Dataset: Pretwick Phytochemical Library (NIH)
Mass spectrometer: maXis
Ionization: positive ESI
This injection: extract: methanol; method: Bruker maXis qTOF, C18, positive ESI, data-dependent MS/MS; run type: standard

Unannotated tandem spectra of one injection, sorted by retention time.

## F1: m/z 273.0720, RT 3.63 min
Ion m/z;intensity
105.0716;38
112.9924;54
119.0806;40
121.9845;52
123.0772;45
129.0567;41
145.0643;43
150.1212;47
157.0684;71
160.0775;49
172.0822;43
199.1120;46
200.1160;86
201.1226;100
201.1744;45
213.1327;57
256.1646;43
258.1768;45

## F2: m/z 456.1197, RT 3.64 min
Ion m/z;intensity
120.9820;22
130.9971;36
148.0908;28
157.0954;28
160.0956;46
162.0912;25
162.1596;25
176.0810;25
185.1293;25
185.9372;28
186.1408;34
193.1294;25
220.1395;22
278.1811;100
281.9356;23
302.9767;28
303.0356;28
360.2187;23

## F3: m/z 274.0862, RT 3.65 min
Ion m/z;intensity
105.0695;22
142.0856;22
145.0650;60
150.1284;34
157.0630;100
158.0689;47
160.0755;43
171.0764;31
189.1184;31
199.1100;80
200.1109;36
201.1249;52
211.2683;22
215.9222;22
228.1454;25
228.1510;22
256.1727;47
257.1725;29

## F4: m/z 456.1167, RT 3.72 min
Ion m/z;intensity
132.9268;48
139.0467;57
159.1147;36
175.0821;49
179.0999;37
185.0211;41
188.1066;43
191.1071;43
203.1384;37
207.1311;94
220.1291;100
222.1390;42
234.8988;37
248.9610;39
261.1498;40
262.1027;45
304.9027;42
318.9374;36

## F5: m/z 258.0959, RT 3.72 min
Ion m/z;intensity
111.0461;84
121.0652;82
129.0726;72
133.0644;75
145.0645;57
149.0442;41
157.0636;100
165.9042;64
181.0817;72
199.1163;57
200.1146;38
201.1322;71
202.1327;52

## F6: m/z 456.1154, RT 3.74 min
Ion m/z;intensity
97.0637;44
129.1607;41
159.1249;45
160.0829;56
167.0673;43
176.0805;100
179.1130;45
190.0851;44
190.9201;42
191.1058;41
213.1238;42
218.1242;45
219.0688;48
220.1318;63
230.8712;44
235.1396;40
313.2084;40
344.9013;45

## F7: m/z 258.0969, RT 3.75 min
Ion m/z;intensity
95.0856;43
97.0990;28
98.9750;34
131.8458;26
133.0607;70
143.0869;34
150.1126;33
157.0649;44
159.0787;59
159.1174;39
168.9272;35
184.0800;35
186.0945;26
192.8445;32
199.1124;100
201.1230;31
213.1238;33
227.1359;37

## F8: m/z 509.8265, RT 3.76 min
Ion m/z;intensity
126.9984;23
147.0824;32
152.9595;26
154.0988;26
160.9503;29
176.9434;18
206.9685;25
214.9553;23
220.9349;25
220.9611;25
244.1636;30
270.1880;100
284.2326;23
288.8988;22
342.8788;27
376.8260;19
387.1024;21
396.7953;20

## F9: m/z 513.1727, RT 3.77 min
Ion m/z;intensity
110.8635;20
162.0505;28
237.9772;28
244.1647;29
269.2553;31
269.7552;10
270.1830;100
271.1850;30
271.7003;10
273.8995;32
305.9492;20
365.1267;16
366.7105;5
378.0206;13
380.0394;7
415.0267;13
458.2443;28
486.7465;6

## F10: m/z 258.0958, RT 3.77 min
Ion m/z;intensity
107.0453;20
129.0673;20
133.0630;69
141.0745;20
143.0814;24
144.0568;28
152.9521;20
155.0911;32
157.0628;100
157.9646;24
159.0813;23
160.9250;14
197.1019;16
199.1469;19
200.1086;24
201.1319;25
213.1253;21
256.1720;18

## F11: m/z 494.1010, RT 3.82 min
Ion m/z;intensity
164.9261;85
195.0299;12
232.0551;73
287.0699;12
290.8806;73
300.0079;93
330.3906;98
384.0072;100
390.3239;24
410.8851;85
464.1211;83

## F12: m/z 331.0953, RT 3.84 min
Ion m/z;intensity
107.0969;88
178.9852;79
192.0990;67
201.0389;100
218.1154;71
232.0885;52
273.1661;79
